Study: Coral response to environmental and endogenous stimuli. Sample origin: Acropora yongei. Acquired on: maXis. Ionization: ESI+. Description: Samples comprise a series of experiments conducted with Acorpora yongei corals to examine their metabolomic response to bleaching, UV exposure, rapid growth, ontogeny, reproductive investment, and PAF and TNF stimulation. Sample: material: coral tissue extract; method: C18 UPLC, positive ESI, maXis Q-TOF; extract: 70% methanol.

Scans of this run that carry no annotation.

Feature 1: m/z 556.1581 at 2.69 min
strong (>30%): 136.0615
medium (5-30%): 119.0316 127.0480 129.1045 137.0620 147.0815 207.0762 225.1092 226.0866 259.0912 267.0769 295.1158 323.3575 440.9979 450.0544 494.8075 541.9548
weak (<5%): 140.0547 322.0490 333.6807 333.8261 381.2170 441.0272

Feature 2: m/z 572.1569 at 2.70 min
strong (>30%): 152.0559
medium (5-30%): 101.0030 135.0299 153.0616 161.1302 164.0688 183.0759 207.1691 208.0822 234.0920 249.1178 327.9981 355.1062 363.1618 367.8683 398.1124 403.8229 413.9111 437.3362 442.3531 459.3138 463.3317 474.1983 477.5368 488.2071 523.1761 565.9778 568.3143

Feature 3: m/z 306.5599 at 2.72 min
strong (>30%): 129.1022 136.0620 159.0779 169.0462 188.0701 201.1183 205.0177 206.0934 209.0063 212.1194 217.1076 218.0617 227.8855 228.1049 230.8997 231.9381 235.0277 237.1100 241.9208 245.0417 245.9179 254.1403 261.1357 267.9427 273.9010 285.1399 286.9474 287.9697

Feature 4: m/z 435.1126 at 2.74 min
strong (>30%): 136.0598
medium (5-30%): 127.0571 129.0683 152.0537 183.1135 207.0716 216.0881 219.1357 234.0371 260.1172 266.9240 289.1563 298.8642 305.0613 306.0667 310.3395 312.0352 313.1576 324.0842 325.8924 332.0744 379.8426 385.0773 388.2118 395.0368 395.0843 407.0686 427.1249

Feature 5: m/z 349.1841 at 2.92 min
strong (>30%): 349.1827
medium (5-30%): 110.0931 113.0719 129.1022 132.0722 133.0277 139.0344 147.1152 180.1151 189.0176 190.9570 199.0717 199.9628 226.0416 232.9879 249.0800 254.9149 255.1501 275.2068 276.1320 288.2095 294.1898 297.8295 298.1353 328.0335 330.1419
weak (<5%): 188.0585 324.1523

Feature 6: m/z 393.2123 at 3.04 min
strong (>30%): 393.2088
medium (5-30%): 107.0533 120.0832 127.0258 139.0087 149.0212 155.1170 164.9828 175.1369 178.1017 179.9123 193.0917 208.1127 216.9231 222.9081 223.0957 224.1429 229.0890 233.0824 236.9202 237.0183 259.0690 310.9010 318.3954 336.0225 343.1333 349.0458 365.8673

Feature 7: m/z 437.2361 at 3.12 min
strong (>30%): 437.2367
medium (5-30%): 110.0680 114.0665 119.0488 120.8623 129.1066 133.0620 147.0645 148.0629 156.1247 184.0679 189.0859 201.1209 209.0867 214.9186 217.1367 225.0432 230.1531 231.9106 238.1221 251.0814 260.1555 289.8909 301.1079 312.9179 322.2058 349.1638 376.1125

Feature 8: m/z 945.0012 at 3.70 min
strong (>30%): 181.0831 245.1101 249.1552 261.1420 336.9346 379.9549 466.0468 467.1602 582.8808 589.8732 631.7930 654.9822 707.7779 734.7299 757.1064 819.8040 852.7678 877.6045 882.6110 944.9931
medium (5-30%): 413.2753 634.7227 651.2949 726.7947 743.6576 773.7949 837.7361

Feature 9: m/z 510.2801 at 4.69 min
strong (>30%): 474.2664 508.2576 510.2757
medium (5-30%): 99.0485 120.0761 182.0542 184.0764 205.9108 225.1034 232.0323 252.0035 271.0827 277.0823 302.1419 321.1658 339.1782 353.0730 357.8117 358.6555 382.0610 387.0681 398.0769 430.2570 440.0167 456.2386 475.2575 497.2634 504.7469

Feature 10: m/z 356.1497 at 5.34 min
strong (>30%): 147.0288 156.0344 228.0553 275.1215 293.0542
medium (5-30%): 97.0287 122.0731 130.9995 149.0143 164.0331 170.0776 183.0462 191.0398 192.0473 194.0963 201.0030 215.0993 217.0402 237.0610 243.0489 261.0297 276.1189 297.0402 311.0647 313.1472 321.0432 331.1611 356.1481

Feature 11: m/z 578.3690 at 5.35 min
strong (>30%): 560.3581 561.3558 578.3661
medium (5-30%): 104.1055 105.1060 132.1016 147.0767 178.1061 218.1264 234.1316 281.1816 306.1469 306.1712 320.1625 346.1848 386.2029 452.8875 464.1717 468.2797 484.3363 513.9177 554.8781 576.3539
weak (<5%): 184.0681 225.1808 316.9019 395.9314 460.7992

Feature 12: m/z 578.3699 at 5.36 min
strong (>30%): 104.1069 578.3687
medium (5-30%): 105.1103 111.1148 132.1013 145.1045 146.0795 178.1020 179.0674 184.0706 202.0172 209.9948 229.9908 234.1351 255.1125 306.1544 386.2236 404.0276 405.0283 415.3748 480.2291 520.3406 560.3556 560.4675 561.1740 561.3602 575.2679 576.3472

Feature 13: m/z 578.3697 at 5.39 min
strong (>30%): 104.1066 560.3596 578.3677
medium (5-30%): 105.0755 105.1103 107.9634 127.1156 132.1012 178.1096 263.1628 291.0923 301.2191 303.0144 306.1492 321.1571 336.0701 360.0779 367.8572 386.2112 387.2209 393.3621 408.8016 410.9935 439.3408 559.1530 561.3562 562.3387 563.3727

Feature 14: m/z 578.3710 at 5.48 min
strong (>30%): 104.1057 132.1024 560.3591 576.3486 578.3654
medium (5-30%): 135.0784 145.0634 173.1303 176.0888 184.0746 222.1212 242.1499 248.1323 250.1301 277.1979 291.1869 293.1054 303.0797 307.1643 319.9380 335.2091 345.2041 346.1662 348.2539 363.4157 417.1563 420.8756 558.3476

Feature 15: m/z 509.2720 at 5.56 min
strong (>30%): 509.2695
medium (5-30%): 111.0435 140.0692 140.1469 157.0092 201.0511 259.0886 279.1071 290.1460 313.1373 313.2007 326.0765 333.2162 338.2557 351.1503 351.8293 352.9015 384.9494 387.0412 387.2370 391.1946 397.9425 398.8640 399.1980 417.1005 430.4805 438.2699 445.0578

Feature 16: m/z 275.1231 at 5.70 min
strong (>30%): 131.0012 156.0363
medium (5-30%): 91.0540 99.9865 110.0308 111.0205 112.9895 118.0268 119.0180 124.9887 133.0994 134.0192 138.0229 144.9896 147.0285 149.0118 152.9470 158.9937 161.1028 166.0804 175.0898 184.0875 191.0229 203.0250 217.0372 227.0196 237.0259 245.0330

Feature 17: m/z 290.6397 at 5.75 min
strong (>30%): 125.0004 184.0725 240.0995
medium (5-30%): 104.1076 107.0884 112.9892 113.9918 118.9188 121.0191 131.0020 135.1202 150.0361 153.0199 155.0081 162.9474 166.0574 169.0439 181.0265 186.9334 198.9401 198.9627 208.0079 210.9661 236.9878 255.0011 266.9992 282.1239 285.1168

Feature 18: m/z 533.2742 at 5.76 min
strong (>30%): 533.2720
medium (5-30%): 275.1178
weak (<5%): 121.0990 125.0620 130.9951 164.1506 184.0724 185.0362 200.0081 259.0755 280.0419 289.1128 291.1093 333.2486 335.2461 345.4007 353.1404 363.0295 365.2207 371.2199 394.6934 398.1684 432.8907 436.0599 438.1403 447.4537 461.2911 515.2635

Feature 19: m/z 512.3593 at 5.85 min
strong (>30%): 104.1061 512.3554
medium (5-30%): 84.9578 132.1024 151.1031 177.1230 178.9978 222.1214 231.0813 232.2141 235.1254 239.0939 256.0252 265.1972 267.1030 284.9351 301.0324 301.1705 311.9088 368.9456 375.1873 377.9718 391.8515 426.2701 452.2653 457.2226 475.2868 510.3644

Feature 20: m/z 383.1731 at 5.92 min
strong (>30%): 96.0882 156.0384 159.0004 210.0504 221.1186 222.1298 228.0556 237.0522 302.1436 303.1496 355.2605 374.1669 381.1849 383.1734
medium (5-30%): 131.0047 145.0973 147.0262 173.0076 173.0966 201.0566 202.1247 205.0209 248.1610 293.0589 313.2110 335.8988 370.8866 374.6675

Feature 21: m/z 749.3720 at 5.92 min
strong (>30%): 749.3729
medium (5-30%): 243.9467 249.1747 343.0857 359.2175 395.2354 435.9728 480.1722 492.1071 492.8712 498.1472 521.1851 543.0264 551.0977 563.8123 570.1004 587.2916 588.7442 597.7795 598.4025 618.3408 618.7714 619.1130 623.8610 645.3576 726.7000 728.4285 746.6458

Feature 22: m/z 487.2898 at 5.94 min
strong (>30%): 487.2879
medium (5-30%): 203.0533
weak (<5%): 139.0535 142.0214 171.0188 190.1031 202.9461 211.1933 221.1144 244.0836 254.9282 259.0885 264.0839 278.1669 282.2778 285.2648 325.1570 325.2216 354.8705 357.9476 363.0259 363.3673 366.9496 383.1669 395.1207 439.1159 449.3293 480.5474

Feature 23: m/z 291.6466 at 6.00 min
strong (>30%): 104.1066 181.0249 184.0715 240.0997
medium (5-30%): 105.0696 112.9934 119.0883 125.0022 125.0978 136.0102 136.9343 154.9265 156.0383 162.9455 166.0611 173.1283 175.9309 184.0983 186.9527 187.0425 192.9566 196.9608 205.0496 213.0398 247.1228 252.9780 260.0602 283.1481

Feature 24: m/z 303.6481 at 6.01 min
strong (>30%): 104.1065 109.0995 124.9986 166.0605 181.0255 184.0726 240.0964
medium (5-30%): 112.9909 130.0770 136.1192 136.9317 157.0165 162.9493 167.0470 168.0413 180.9557 187.1728 197.0449 198.9668 207.0546 209.0507 210.9676 212.2361 222.0147 242.1178 249.0753 253.1072 274.1220

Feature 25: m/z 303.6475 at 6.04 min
strong (>30%): 105.0672 124.9972 136.9336 184.0713 212.2348 240.0926
medium (5-30%): 91.0561 93.0669 104.1006 119.0880 131.0898 153.0270 159.1180 162.9516 167.0622 169.0232 190.1246 199.1419 202.9314 230.9269 241.1074 246.0364 256.1588 264.8957 266.0663 267.1207 275.0946 276.1055

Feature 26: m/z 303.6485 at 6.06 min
strong (>30%): 212.2372
medium (5-30%): 104.1087 110.1037 125.0018 130.9964 158.1006 160.0358 162.9442 166.0582 175.0342 180.9656 181.0272 184.0089 184.0730 189.0314 191.0343 192.0378 192.9569 194.9740 203.9564 210.9662 211.9225 222.0711 240.1007 244.9173 249.0928 265.1047 267.1324

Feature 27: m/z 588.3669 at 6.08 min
strong (>30%): 104.1069 184.0730 531.2484 532.2447
medium (5-30%): 93.0709 105.1081 146.9815 181.0219 221.1230 243.0429 256.1846 264.0578 284.1631 364.1412 367.1970 369.1522 421.3662 470.9151 487.2087 493.2155 502.0321 525.2830 526.2883 527.2869 529.3032 531.3196 533.2597 585.3395

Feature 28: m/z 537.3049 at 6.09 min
strong (>30%): 537.3013
medium (5-30%): 104.1078 117.0725 125.0975 131.0861 149.0965 200.1487 203.0556 250.0579 261.1808 263.0916 277.1431 286.1053 290.8883 291.1905 300.8563 326.1046 348.2467 356.1270 395.6503 397.1996 433.0228 437.0824 535.3329
weak (<5%): 236.0112 241.1848 367.0519 447.2026

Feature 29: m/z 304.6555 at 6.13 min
strong (>30%): 104.1055 124.9983 162.9469 166.0635 181.0257 184.0715 240.1006
medium (5-30%): 129.0683 136.9280 143.0880 158.0355 158.0555 159.0453 182.0311 185.0783 192.9599 195.0711 206.8884 210.9668 228.9774 236.0949 239.0907 240.0296 241.1025 247.0083 282.1503 291.1303 296.0566

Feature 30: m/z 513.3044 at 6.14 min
strong (>30%): 259.2130 513.2979
medium (5-30%): 104.1086 141.1497 184.0816 187.0066 197.0217 211.1293 212.1774 221.8811 243.1078 249.1649 255.2519 265.9009 307.1436 313.1613 317.1074 324.3710 324.9950 331.1227 340.2453 353.9221 362.3961 370.8899 396.9815 413.1422 415.2523 453.3662

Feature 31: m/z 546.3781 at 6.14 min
strong (>30%): 184.0781 546.3784
medium (5-30%): 104.1107 105.0734 119.0858 144.0992 151.1055 161.0974 175.0262 188.1623 201.1663 232.1261 241.0951 255.1025 279.1198 294.0671 296.2930 309.0963 321.0462 337.1139 357.2131 360.8860 364.2966 386.2186 406.2500 420.8962 441.8718 525.0350

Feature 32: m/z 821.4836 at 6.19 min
strong (>30%): 289.1534
medium (5-30%): 290.1578 307.1696 555.3114
weak (<5%): 120.9722 199.1089 281.1225 287.1978 291.1590 292.1226 292.1804 320.2596 331.1816 357.1353 406.8612 437.3042 443.2505 488.9299 497.8904 517.1637 529.8494 553.3011 557.3109 570.7762 621.7908 688.3839 722.2498 819.4027

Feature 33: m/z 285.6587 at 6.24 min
strong (>30%): 95.0863 104.1090 111.1212 112.9880 121.1013 130.9976 139.1170 143.0051 147.0844 158.0417 159.0483 161.1338 162.9423 174.9846 184.0731 192.9539 196.1377 210.9688 220.9460 228.9781 229.1558 236.9054 236.9912 240.0278 242.9224 280.9589
medium (5-30%): 136.9309 180.9740

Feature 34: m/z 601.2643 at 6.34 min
strong (>30%): 601.2576
medium (5-30%): 135.0392 177.0118 177.1257 184.0727 209.0036 225.1093 247.1304 250.9998 251.0818 262.2531 266.2906 289.0720 308.0093 313.1509 325.0167 331.1917 335.2137 343.0154 413.3083 416.7463 445.2931 447.7566 453.2563 487.2624 491.7756 498.2445 510.6704

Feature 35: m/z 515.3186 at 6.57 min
strong (>30%): 515.3170
medium (5-30%): 164.0614 184.0711 188.9222 193.0836 259.0820 259.1653 271.0927 276.0597 297.8438 308.9848 336.9646 342.3377 347.1858 356.8752 377.1407 377.2258 385.2068 390.7929 394.9188 411.1872 416.8807 424.0260 454.7620 455.2714 455.5347 513.2780 513.3456

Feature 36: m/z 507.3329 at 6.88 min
strong (>30%): 104.1046 140.1443 158.9701 167.0701 211.0918 213.0102 214.9199 227.0272 228.0659 233.9094 278.1531 292.1660 293.8488 303.8600 312.1268 329.0113 350.1657 382.2747 383.1195 401.3154 402.7838 419.9129 429.1800 447.0997 449.8476 487.2754 492.4155 505.3878

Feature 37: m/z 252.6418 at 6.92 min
strong (>30%): 118.9204 136.9319
medium (5-30%): 102.9243 117.9594 119.9520 125.0821 127.0081 151.0691 154.9393 156.9493 162.9444 169.1063 169.9378 172.9526 174.9509 176.9624 192.9610 193.9613 194.9687 195.9648 199.1002 201.0371 204.1841 211.9865 212.9873 228.9839 230.9939 234.9580

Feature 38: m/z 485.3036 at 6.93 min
strong (>30%): 445.2681
medium (5-30%): 145.9957 176.9949 195.0025 294.3129 295.3216 312.3282 364.9664 427.2557 446.2701
weak (<5%): 192.9533 198.0514 210.9628 278.0872 314.1558 326.9533 330.1536 330.6527 351.1613 357.1912 365.3058 382.9818 392.2943 428.2548 448.2991 461.2310 466.3262 479.2359

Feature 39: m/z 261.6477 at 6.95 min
strong (>30%): 117.0751 125.0668 134.9957 136.0824 136.9298 147.0556 162.9447 172.9531 175.9470 180.9555 192.9541 196.9610 198.9715 201.1333 202.8898 203.0344 210.9653 219.9387 220.9344 222.1785 236.9455 245.2889 254.9510 260.1344
medium (5-30%): 161.1410

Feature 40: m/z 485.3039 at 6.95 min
strong (>30%): 445.2693
medium (5-30%): 141.0888 169.0883 176.9926 220.0331 294.3284 312.3254 397.9115 399.2465 418.7653 427.2556 446.2717 470.3026
weak (<5%): 109.0998 146.0008 179.1823 185.9909 195.0052 310.1551 321.2579 329.6915 361.1976 375.2311 441.2338 445.3820 462.2504 464.2936 483.2712

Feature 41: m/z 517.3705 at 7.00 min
strong (>30%): 517.3707
medium (5-30%): 109.0767 115.0381 135.0509 136.0541 149.0942 162.9087 222.1185 229.2036 253.1581 259.1332 272.1619 289.1466 327.1912 333.1360 336.9828 361.2458 369.1562 373.1666 374.1707 389.1030 391.1824 415.1839 423.4647 455.0845 457.3203 459.1650 471.2911

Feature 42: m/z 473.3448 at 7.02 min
strong (>30%): 473.3429
medium (5-30%): 117.0899 157.1189 162.1400 177.1656 237.9969 271.1681 281.2355 283.1009 284.0728 301.0224 327.2093 329.0586 330.3487 331.2753 335.8988 376.2524 385.9728 401.2720 408.2587 411.1591 412.8921 417.2954 441.2410 444.1512 455.1866 457.2184 471.7450

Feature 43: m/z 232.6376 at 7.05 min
strong (>30%): 184.0941 193.0997
medium (5-30%): 105.0713 107.9756 115.9640 117.0639 118.0781 123.0779 134.0488 142.0353 142.0662 149.0989 149.1183 149.9920 157.0413 166.0829 178.0352 179.1395 184.1491 184.9196 189.0451 194.1023 195.8195 203.1130 204.9465 205.0149 216.9200 221.1319

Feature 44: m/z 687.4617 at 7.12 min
strong (>30%): 355.2234
medium (5-30%): 104.1068 107.9696 166.1147 175.9571 191.0453 193.1140 194.1192 195.1020 247.1713 263.9512 326.0331 351.2432 355.3317 356.2306 357.1776 357.2286 365.3006 415.1799 416.0075 420.1826 421.2398 423.2354 446.0615 513.8463 532.3755 569.3165 663.0660

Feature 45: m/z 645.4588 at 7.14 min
strong (>30%): 104.1053 645.4531
medium (5-30%): 107.9654 132.1021 178.1123 195.0963 200.0474 216.9290 305.1137 309.1630 309.2399 341.9583 347.2634 365.1938 386.1992 400.2544 420.9128 427.8824 445.2362 462.0135 484.7966 496.7841 513.2054 547.1750 561.7580 571.1505 583.3333 643.4114

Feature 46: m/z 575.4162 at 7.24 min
strong (>30%): 575.4133
medium (5-30%): 158.9628 198.0542 234.0833 249.1559 258.0485 272.9440 279.1336 288.1324 301.1571 307.2278 325.1247 353.2042 414.8882 428.8303 465.2493 469.3449 472.3548 477.3506 498.8317 515.2956 517.4120 519.3241 554.3308 555.1182 568.5146 573.3268 573.3840

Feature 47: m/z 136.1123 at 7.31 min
strong (>30%): 118.0647 120.0810 121.0889 136.1092
medium (5-30%): 91.0544 93.0574 106.0636 108.0765 122.0908 134.0928

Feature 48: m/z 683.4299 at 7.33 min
strong (>30%): 353.2095
medium (5-30%): 107.9696 184.0761 235.1685 353.0995 354.2123 355.2103 356.2515 590.0198
weak (<5%): 150.1386 158.9653 267.1197 301.9070 324.9740 335.1734 337.1985 355.1555 364.8900 377.2762 385.1757 393.1334 397.2439 416.2594 419.2613 460.8512 533.9657 549.2259 574.8340

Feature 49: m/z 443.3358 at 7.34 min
strong (>30%): 443.3354
medium (5-30%): 110.0725 205.9138 219.0890 231.0030 243.1300 261.1298 291.0823 326.1877 333.1180 334.0489 337.0378 359.2176 359.2515 374.1747 413.2480 428.2700 441.2823
weak (<5%): 125.0999 182.0893 195.0354 355.1630 381.3809 383.8255 405.1644 405.2606

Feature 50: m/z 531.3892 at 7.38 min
strong (>30%): 531.3848
medium (5-30%): 140.1445 194.0721 194.9380 212.9553 228.8905 252.8891 261.1458 282.9134 292.9526 304.8811 309.1248 316.9166 331.2282 339.9962 370.8406 375.2494 379.2191 384.1959 389.8925 405.2885 429.1682 431.2527 443.3420 486.3714 488.1990 522.4125 529.3859

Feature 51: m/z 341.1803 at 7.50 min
strong (>30%): 341.1778
medium (5-30%): 97.9622 105.0031 106.0120 108.9958 111.9848 131.0846 144.9271 154.0260 167.0368 173.0338 181.0541 183.0277 187.0096 188.9250 199.0636 209.1563 210.0527 233.0886 239.0911 243.1051 248.0388 249.1037 262.0761 265.1133 276.1094 281.0950 289.1230
